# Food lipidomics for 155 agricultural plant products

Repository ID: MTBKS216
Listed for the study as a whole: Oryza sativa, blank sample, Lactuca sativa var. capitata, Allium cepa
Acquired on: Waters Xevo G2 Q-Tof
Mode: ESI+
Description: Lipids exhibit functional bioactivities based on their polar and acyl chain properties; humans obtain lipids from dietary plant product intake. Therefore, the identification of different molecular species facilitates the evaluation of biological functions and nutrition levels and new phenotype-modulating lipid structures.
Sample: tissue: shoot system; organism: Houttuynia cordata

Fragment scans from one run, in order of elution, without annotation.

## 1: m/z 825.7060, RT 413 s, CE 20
- +++ (> 40 %): 595.4994	389.3418	768.6545	388.3243	361.3138	767.6271	767.6755
- ++ (10–40 %): 595.5314	541.4993	415.3545	569.4688	579.4783	750.7028	362.3044	199.1687	416.3370	613.4994	389.2978	676.7935	781.6589	387.3197	165.1517	585.4918	233.1973	441.3741	443.3911	390.3540	228.1990

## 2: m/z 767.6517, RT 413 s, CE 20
- +++ (> 40 %): 389.3405	361.3090	415.3549	387.3260	595.5098
- ++ (10–40 %): 362.3120	390.3425	199.1700	596.5093	388.3291	416.3582	155.1437	613.5110	767.6534	567.4722
- + (≤ 10 %): 375.3262	568.4803	227.1996	413.3377	441.3698	401.3380	749.6439	183.1751	585.4855	363.3104	569.4910	233.1888	391.3426

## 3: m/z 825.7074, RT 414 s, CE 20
- +++ (> 40 %): 389.3348	767.6700	361.3227	361.3026	768.6600
- ++ (10–40 %): 415.3607	595.5055	768.6242	597.4776	390.3404	362.3097	199.1722	809.6938	349.1731	387.3232	375.3288	155.1498	551.4423	750.6393	591.5222	593.4908	723.8663
- + (≤ 10 %): 227.2050	397.3258	567.4825	365.2177	127.0763	450.6709

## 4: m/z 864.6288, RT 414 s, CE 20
- +++ (> 40 %): 266.0835	264.0714
- ++ (10–40 %): 864.6361	418.3775	265.0730	267.0882
- + (≤ 10 %): 137.1330	109.1010	523.3171	147.1277	320.1428	521.2939	245.0952	273.1017	193.0664	123.1210	204.0397	232.0368	847.6472	321.1430	204.0583	332.1422	456.2608	606.4221	660.4764	149.1303	374.1695	119.0775

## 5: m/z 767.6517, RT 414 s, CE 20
- +++ (> 40 %): 389.3390	361.3084	387.3253	595.5052
- ++ (10–40 %): 415.3552	390.3459	362.3112	199.1675	767.6485	596.5115	567.4849	388.3302	416.3563
- + (≤ 10 %): 155.1443	613.5142	568.4907	199.1576	227.2008	375.3244	261.1784	155.1348	413.3386	441.3796	213.1715	401.3340	388.3152	200.1709	597.5134

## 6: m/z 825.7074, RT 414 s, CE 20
- +++ (> 40 %): 389.3463	767.6364	767.6611	361.3203	595.4873	361.2970	408.2817	415.3508	390.3435
- ++ (10–40 %): 768.6602	555.5244	389.3217	749.6307	443.3539	404.3622	567.4752	613.5287	750.6307	387.3351	199.1680	362.3235	579.4865	417.3879	193.1197	596.5034	427.3613	763.6748	389.3008

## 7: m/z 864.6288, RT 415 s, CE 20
- +++ (> 40 %): 264.0671	266.0839	864.6219
- ++ (10–40 %): 267.0898	265.0753	321.1299	387.1887	109.1033
- + (≤ 10 %): 468.2450	601.4953	149.1296	611.5148	161.1341	388.1926	701.4709	121.1007	599.5449	333.1297	107.0917	254.0856	524.3284	320.1423	660.4545	328.1844	455.2163	665.4933	401.2008	230.0940

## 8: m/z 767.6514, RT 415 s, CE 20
- +++ (> 40 %): 389.3401	361.3095	387.3242
- ++ (10–40 %): 415.3580	595.5057	390.3405	199.1682	362.3139	388.3286	596.5110	567.4681	767.6546	416.3524
- + (≤ 10 %): 155.1413	613.5208	375.3184	227.2005	441.3708	614.5196	416.3666	597.5193	413.3368	593.4996	581.4860	568.4858	391.3512	749.6229	749.6676

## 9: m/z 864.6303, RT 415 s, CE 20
- +++ (> 40 %): 264.0677	266.0845	264.9891
- ++ (10–40 %): 523.2974	121.0995	833.6337	265.0834	320.1285	267.0904	522.3104	149.1298	288.1074	457.2818	204.0450	107.0885
- + (≤ 10 %): 456.4810	258.0810	123.1224	265.0650	207.0791	319.1302	163.1487	205.2018	268.0767	137.1261	509.2809	306.1182	456.2588

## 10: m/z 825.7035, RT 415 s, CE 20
- +++ (> 40 %): 767.6611	389.3223	361.3111	595.4934	389.3431
- ++ (10–40 %): 389.3573	277.2104	415.3553	157.0657	782.6220	390.3456	567.4936	388.3341	387.3170	809.6791	443.3494	768.6470	810.6919	825.6961
- + (≤ 10 %): 355.2260	362.2250	184.0712	643.5073	596.5151	103.0826	155.1386	375.3169	457.3570

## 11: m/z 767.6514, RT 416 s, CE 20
- +++ (> 40 %): 389.3397	361.3069	387.3244
- ++ (10–40 %): 595.5068	390.3418	415.3534	362.3146	567.4792	199.1678	767.6501	388.3292	596.5085	416.3569
- + (≤ 10 %): 568.4716	155.1441	227.2015	613.5101	413.3408	585.4835	401.3391	441.3684	750.6500	569.4922	457.3594	597.5065	375.3206	233.1855	391.3484

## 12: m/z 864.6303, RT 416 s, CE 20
- +++ (> 40 %): 264.0674	266.0833	864.6231
- ++ (10–40 %): 832.6146	267.0704	319.1061	524.3269	265.0797	121.0997	416.3600	161.1383	266.0546	163.1465
- + (≤ 10 %): 320.1240	273.2643	537.3290	280.0997	149.1410	387.1806	149.1315	173.1302	204.0423	220.0652	243.2088	641.4733	159.1139	346.1487	406.3198

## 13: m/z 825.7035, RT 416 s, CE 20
- +++ (> 40 %): 595.5117	361.3107	767.6469
- ++ (10–40 %): 389.3503	362.3221	768.6727	415.3178	389.3324	387.3105	782.6650	184.0795	782.6390	415.3589	199.1688	390.3334	768.6243	227.1918	401.3447	403.3491	567.4987	387.2723
- + (≤ 10 %): 809.6961	754.5170	157.1024	199.1780	417.3563	810.7118	391.3444

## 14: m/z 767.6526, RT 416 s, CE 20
- +++ (> 40 %): 389.3403	361.3075	387.3244	595.5035
- ++ (10–40 %): 390.3433	388.3283	362.3106	199.1691	415.3609	596.5081	567.4777	416.3665	613.5206
- + (≤ 10 %): 155.1376	415.3414	441.3686	227.2004	183.1684	567.4564	585.4875	597.5278	597.4872	375.3159	568.4814	749.6367	416.3492	155.1474	413.3339

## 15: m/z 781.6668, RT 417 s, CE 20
- +++ (> 40 %): 401.3433	415.3443	155.1413	387.3298	429.3736
- ++ (10–40 %): 609.5231	781.6761	416.3664	415.3596	184.0655	389.3734	402.3401	459.3858	417.3201	199.1672	169.1562	431.3860	610.5310	375.3391	213.1868	387.3095	264.2351	361.3150	403.3481	596.5120	184.0772	227.2063	227.1935

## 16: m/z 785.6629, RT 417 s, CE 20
- +++ (> 40 %): 767.6509	768.6788
- ++ (10–40 %): 595.5158	361.3072	389.3433	155.1468	443.3449	769.6613	750.6467	362.3116	417.3704	542.4280	749.6255	415.3336	749.6570	183.1799
- + (≤ 10 %): 739.6392	579.4612	552.4844	444.3528	579.4950	415.3156	598.5009	597.4774	184.0655	425.3276	443.3748	389.3189

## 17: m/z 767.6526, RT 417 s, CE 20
- +++ (> 40 %): 389.3399	361.3058	387.3267	595.5015
- ++ (10–40 %): 415.3564	767.6627	199.1700	567.4715	362.3163	390.3351	390.3502	613.5094	388.3178	596.5038	155.1398
- + (≤ 10 %): 388.3333	749.6371	227.1996	376.3081	568.4852	441.3789	413.3354	391.3445	596.5336	579.4744	540.4809	315.2215	569.4952

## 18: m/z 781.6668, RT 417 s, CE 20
- +++ (> 40 %): 401.3405	387.3206	781.6574	415.3611	429.3623	184.0721
- ++ (10–40 %): 417.3300	427.3408	402.3398	155.1427	416.3605	609.5171	213.1893	375.3266	199.1640	389.3430	403.3661	362.3000	169.1647	581.4858	627.5387	415.3393	227.1995	259.2077	199.1730	610.5264	183.1741	151.1498

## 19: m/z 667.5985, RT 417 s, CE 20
- +++ (> 40 %): 667.5945
- ++ (10–40 %): 513.4596
- + (≤ 10 %): 649.5980	271.2029	397.3432	401.4407	155.1416	426.3379	495.4433	425.3428	650.5939	537.4724	523.4489	512.4453	524.4429	369.2940	416.3328	537.4432	542.4453	496.4577	271.2485	514.4686	541.4636	538.4799	514.4907	647.6030	369.3252	257.1951

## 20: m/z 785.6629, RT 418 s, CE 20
- +++ (> 40 %): 767.6480	768.6536
- ++ (10–40 %): 389.3370	443.3563	597.4771	579.4843	595.5021	155.1429	353.3230
- + (≤ 10 %): 749.6292	769.6638	596.4862	416.3200	415.3374	361.3199	361.3065	599.5014	361.2918	579.4353	750.6376	415.3143	362.3039	405.3841	184.0758	613.5321	387.3267	444.3583	183.1756

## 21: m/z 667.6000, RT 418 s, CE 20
- +++ (> 40 %): 667.6011
- ++ (10–40 %): 425.3544
- + (≤ 10 %): 495.4438	155.1412	513.4823	513.4591	271.2012	649.6031	506.4382	650.5850	313.1857	426.3499	369.3178	271.2114	541.4513	514.4785	551.4822	397.3458	496.4577	523.4650	145.0665	393.2858	554.5063	272.2182	515.4568	272.1949	145.1064	649.5720

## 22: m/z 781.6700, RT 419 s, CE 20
- +++ (> 40 %): 415.3525	401.3411	387.3249	429.3532
- ++ (10–40 %): 416.3627	585.5098	609.5272	445.3903	781.6743	402.3322	429.3771	213.1823	401.3177	403.3556	375.3245	361.3060	389.3358	199.1701	428.3717	581.5023	155.1353	627.5757	227.2067	389.3544	183.1743	431.3237	169.1595	391.3681

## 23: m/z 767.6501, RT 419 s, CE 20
- +++ (> 40 %): 389.3375	767.6524	597.4789
- ++ (10–40 %): 361.3114	415.3205	387.3279	448.9358	487.3530	183.1634	595.5141	390.3425	752.6570	155.1478	579.4776	569.4819	750.6600	580.4897	362.3074	595.4879	375.3335	417.3729
- + (≤ 10 %): 562.6895	156.1372	457.3340	598.4745	416.3195	585.4906	749.6497

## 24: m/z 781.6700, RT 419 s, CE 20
- +++ (> 40 %): 387.3234	401.3382	415.3487	403.3636	570.4775	429.3723	199.1707	388.3279	155.1423	387.3061	581.4984	430.3681	781.6682	609.5090
- ++ (10–40 %): 389.3376	416.3552	390.3434	763.6555	415.3690	627.5629	227.2022	610.5126	401.3204	375.3298	595.5391	200.1791	123.0464	184.0694

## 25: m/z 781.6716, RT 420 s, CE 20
- +++ (> 40 %): 387.3296	429.3729	401.3364	361.3047	184.0753	609.5166	415.3605	764.6253	594.5157	391.3475	416.3591
- ++ (10–40 %): 151.1525	227.2032	123.1099	155.1439	627.5279	579.4753	251.2383	387.3085	213.1833	389.3386	184.0653	375.3253	390.3503	363.3258	459.3947	335.3502	765.6220

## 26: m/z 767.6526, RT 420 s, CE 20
- +++ (> 40 %): 767.6495
- ++ (10–40 %): 389.3406	155.1417	415.3230	749.6296	597.4666	597.5097	243.1530	390.3452	443.3597	361.3146	567.4766	389.3661	595.5142
- + (≤ 10 %): 750.6478	191.1777	387.3326	579.4602	371.3348	443.3347	598.4863	415.3071	156.1503	566.5088	596.5344	326.2288	749.6656	571.4996

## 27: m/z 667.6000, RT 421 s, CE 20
- +++ (> 40 %): 667.6006
- ++ (10–40 %): 651.5955
- + (≤ 10 %): 649.5867	513.4702	650.5931	369.2049	381.3329	513.3947	267.1987	299.1999	271.2172	541.4661	415.3175	514.4608	155.1396	105.0685	370.3277	425.3349	657.7422	523.4691	513.4474	183.1254	227.1828	384.3380	327.2308	241.1918	551.4813	492.4248

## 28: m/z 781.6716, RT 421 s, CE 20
- +++ (> 40 %): 401.3382	184.0672
- ++ (10–40 %): 389.3431	251.2274	764.6845	415.0657	155.1371	199.1661	609.5051	581.4747	227.2090	391.3514	627.5587	327.2974	415.3431	764.6342	387.3189	261.1917	391.3357	613.5258	109.1012	557.5208	429.3898	647.0116	402.3399	608.4962	417.3429	554.5192

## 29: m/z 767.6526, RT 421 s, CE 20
- +++ (> 40 %): 707.5578	598.4986	155.1436	389.3199	595.4933
- ++ (10–40 %): 579.4476	389.3433	597.4819	597.5211	579.5073	749.6319	596.5275	361.3091	416.3429	390.3462	415.3168	417.3790	405.3299	331.2040	137.1369	443.3476	416.4888	425.3377	569.4465	415.3355	123.1139	363.3246	458.3264

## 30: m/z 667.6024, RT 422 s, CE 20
- +++ (> 40 %): 667.5963
- ++ (10–40 %): 513.4554	272.2097	514.4639	426.3333	537.4584
- + (≤ 10 %): 514.4836	495.4687	155.1458	649.5781	541.4793	259.2098	392.3645	359.3360	299.2006	650.6001	515.4664	300.2105	443.3393	265.1944	425.3463	427.3669	471.3752	495.4507	407.1318	429.3843	516.4559	137.1291

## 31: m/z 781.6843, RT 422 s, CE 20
- +++ (> 40 %): 184.0713	419.3873	389.3510	361.3059	473.4225	145.1017	429.3819	391.3583	123.1235	609.4933	223.2066	363.3257
- ++ (10–40 %): 577.5016	213.1826	387.3156	392.3579	375.2727	403.3580	375.3239	390.3427	155.1481	763.6925	401.3289	764.7200	766.6801	265.2400	183.1783	610.5431

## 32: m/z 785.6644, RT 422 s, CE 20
- +++ (> 40 %): 767.6570	768.6528
- ++ (10–40 %): 768.6859	389.3420	415.3238	597.4898	155.1468	595.5139	769.6672	361.3128	749.6322	416.3265	729.6166	579.4644	443.3404	390.3445	750.6448	155.1338	389.3176
- + (≤ 10 %): 567.4726	183.1727	387.3319	361.2960	569.4431	261.1845	443.3617	739.6288	391.3577

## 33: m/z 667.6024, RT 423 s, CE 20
- +++ (> 40 %): 287.2237	385.2952	651.5840	513.4707	554.4952	540.4256	255.1682	337.2734	203.0988	407.3725	516.4949	555.4667	553.2079	626.5416	257.1382	359.3322	443.3531	482.4038	523.4801	127.9834	554.4547	566.5240
- ++ (10–40 %): 210.2025	388.2574	426.3476	299.1936	311.2417	315.2227

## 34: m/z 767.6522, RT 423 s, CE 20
- +++ (> 40 %): 767.6446	415.3264	597.5078
- ++ (10–40 %): 569.4868	598.5320	389.3326	750.6556	377.3052	361.2917	314.2519	469.3752	429.2273	594.4945	569.4547	598.4899	155.1431	457.3362	613.4816	750.5983	570.4843	605.4937	443.3426	597.5400	397.3138
- + (≤ 10 %): 362.3184	571.5199	416.3468	203.1501

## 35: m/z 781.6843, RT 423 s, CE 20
- +++ (> 40 %): 419.3958	389.3417	375.3221	361.3119	375.3372	415.3571	609.5325	429.3710
- ++ (10–40 %): 390.3461	609.5040	184.0744	610.5280	627.5697	403.3507	363.3309	155.1445	401.3412	361.2889	169.1642	763.6307	581.4993	184.0657	585.5411	763.7183	763.6811	164.1519	392.3453	376.3440

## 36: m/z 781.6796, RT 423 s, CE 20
- +++ (> 40 %): 781.6794	375.3283	415.3576	389.3321	401.3431	429.3767
- ++ (10–40 %): 609.5281	419.3872	199.1715	361.3011	361.3160	391.3558	184.0708	376.3216	403.3520	389.3545	390.3328	596.5091	213.1850	610.5517	387.3214	362.3180	227.2159	429.3524	763.6752	763.6423	627.5451
- + (≤ 10 %): 183.1718

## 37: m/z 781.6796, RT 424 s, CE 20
- +++ (> 40 %): 375.3247	361.3020	389.3376	609.5226	415.3487	429.3708	401.3387
- ++ (10–40 %): 403.3519	627.5416	376.3107	415.3705	392.1589	387.3249	595.5000	419.3919	390.3592	404.3645	416.3660	484.3835	199.1704	155.1385	391.3463	199.1608	420.3767	184.0705	581.4866	430.3781	417.3516

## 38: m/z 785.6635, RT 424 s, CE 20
- +++ (> 40 %): 767.6391	768.6745	184.0674	767.6750	543.4722	155.1423	570.4586	361.3163	596.4661
- ++ (10–40 %): 389.3365	443.3452	415.2987	580.4734	415.3187	769.6506	597.4781	595.4970	768.6309	567.4608	416.3363	458.3449	579.4570	597.5158	783.7040	416.3644	361.2856	750.6619	233.2051

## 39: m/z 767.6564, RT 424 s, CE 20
- +++ (> 40 %): 389.3401	767.6646	597.5176	569.5084	595.5072
- ++ (10–40 %): 569.4816	343.1778	171.1171	442.3706	595.4784	598.5571	415.3272	377.3034	443.3575	579.4727	599.5253	361.3054	105.0724	567.5060	749.6581	551.4356	387.3386	109.1005	199.1748	185.1277	391.3569	469.3741	149.0593

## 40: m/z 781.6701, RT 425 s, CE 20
- +++ (> 40 %): 375.3246	389.3421	361.3082	415.3559	609.5250
- ++ (10–40 %): 403.3548	401.3471	781.6760	429.3711	390.3474	376.3230	362.3171	199.1689	610.5242	416.3617	416.3369	595.5144	401.3322	155.1446	419.4114	403.3369	390.3260	581.4892	609.5534	155.0040	387.3346	596.5122
- + (≤ 10 %): 363.3097

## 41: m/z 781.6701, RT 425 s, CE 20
- +++ (> 40 %): 389.3394	375.3250	415.3554	781.6803	361.3083	401.3414	609.5197	403.3531	376.3277
- ++ (10–40 %): 390.3460	387.3267	581.4753	362.3068	199.1682	227.2000	429.3811	581.4956	429.3562	402.3427	609.5409	610.5182	155.1329	614.5069	628.5391	404.3558	414.3447	155.1463	763.6808

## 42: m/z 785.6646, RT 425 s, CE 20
- +++ (> 40 %): 767.6771	768.6656	155.1407	551.4448	184.0737	469.4432	415.3178
- ++ (10–40 %): 389.3486	390.3627	389.3328	767.6302	361.3098	595.4996	287.2498	597.5214	175.0782	363.3220	551.4126	327.2129	362.3109	364.6836	444.3658	579.4781	552.4645	769.6439	569.4391	569.4706	156.1451

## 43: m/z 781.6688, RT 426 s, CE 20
- +++ (> 40 %): 375.3239	389.3420	361.3095	415.3548	781.6638	401.3406	403.3555
- ++ (10–40 %): 609.5247	429.3677	199.1682	581.4911	376.3297	155.1426	403.3705	610.5294	390.3387	387.3257	362.3175	213.1871	402.3416	627.5448	388.3243	387.3065	596.5036	390.3542	609.4938	595.4919	184.0713

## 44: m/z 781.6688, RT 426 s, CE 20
- +++ (> 40 %): 389.3401	375.3204	361.3060
- ++ (10–40 %): 403.3590	401.3377	415.3573	375.3396	390.3470	595.5096	581.5003	609.5045	387.3177	609.5434	610.5273	429.3744	376.3254	213.1841	199.1672	155.1437	402.3403	362.3143	387.3383	404.3532	401.3542	416.3525
- + (≤ 10 %): 763.6255	569.4868	429.3564

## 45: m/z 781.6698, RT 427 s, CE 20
- +++ (> 40 %): 375.3230	389.3413	403.3559	415.3545	609.5161	401.3358
- ++ (10–40 %): 361.3118	781.6597	429.3748	390.3420	610.5258	199.1707	376.3260	387.3271	404.3528	581.4903	227.1980	402.3372	388.3087	595.5205	582.4976	155.1444	416.3529
- + (≤ 10 %): 600.5762	391.3316	596.5167	259.2076	441.3709

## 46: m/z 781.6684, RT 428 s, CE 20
- +++ (> 40 %): 375.3271	389.3379	403.3541	361.3102	609.5282	415.3505	199.1721	404.3497	375.3142
- ++ (10–40 %): 401.3407	429.3703	387.3259	376.3362	781.6662	377.3092	390.3446	401.3609	596.5103	401.3199	595.4918	581.4988	362.3127	388.3280	213.1837	183.1768	610.5028	387.3116	583.5095

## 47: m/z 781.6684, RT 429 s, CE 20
- +++ (> 40 %): 389.3426	403.3411	375.3242	401.3454	403.3586	609.5243	387.3269	402.3447	361.3099	415.3514
- ++ (10–40 %): 595.5007	199.1667	581.5026	610.5335	376.3255	184.0784	429.3798	390.3510	390.3317	169.1602	271.1941	199.1802	362.3122	213.1845	596.5142	388.3206	155.1428	595.5237

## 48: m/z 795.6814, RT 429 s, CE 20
- +++ (> 40 %): 415.3534	795.6872	389.3362
- ++ (10–40 %): 387.3284	416.3619	623.5515	183.1757	227.1963	155.1431	417.3609	199.1686	107.0887	595.5275	197.0815	598.5161	197.0900	595.5017	443.3844	387.3058	443.4040
- + (≤ 10 %): 597.5160	109.1004	441.3634	607.5060	624.5445	388.3318	227.2127	390.3595

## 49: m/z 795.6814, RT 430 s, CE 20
- +++ (> 40 %): 415.3519	389.3425	416.3600
- ++ (10–40 %): 443.3803	183.1756	623.5391	197.0834	227.1833	795.6799	417.3724	199.1678	155.1455	387.3215	595.5227	233.2041	595.4923	403.3070
- + (≤ 10 %): 443.3987	625.5591	388.3307	165.1593	413.3536	403.3534	287.2361	441.3590	624.5252	387.3435	184.1710

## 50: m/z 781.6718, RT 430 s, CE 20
- +++ (> 40 %): 389.3389	781.6754	184.0632
- ++ (10–40 %): 375.3316	764.6855	184.0772	609.5347	390.3521	612.5272	387.3004	404.3744	403.3248	415.3658	612.5053	402.3473	387.3221	429.3569	539.4849	415.3411	443.3302	391.3853	567.5050	764.7205	595.4975	767.6536	403.3520	361.3202	626.5903

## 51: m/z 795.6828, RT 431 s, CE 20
- +++ (> 40 %): 415.3589
- ++ (10–40 %): 155.1440	389.3389	416.3545	183.1745	739.6858	199.1660	443.3846	595.5094	623.5449	387.3328	624.5670	361.3192	227.2075	596.5203	261.2233	441.3805
- + (≤ 10 %): 417.3658	103.0226	361.2970	641.5486	417.3852	388.3216	597.5021	197.0807	596.4928	390.3392	623.5104
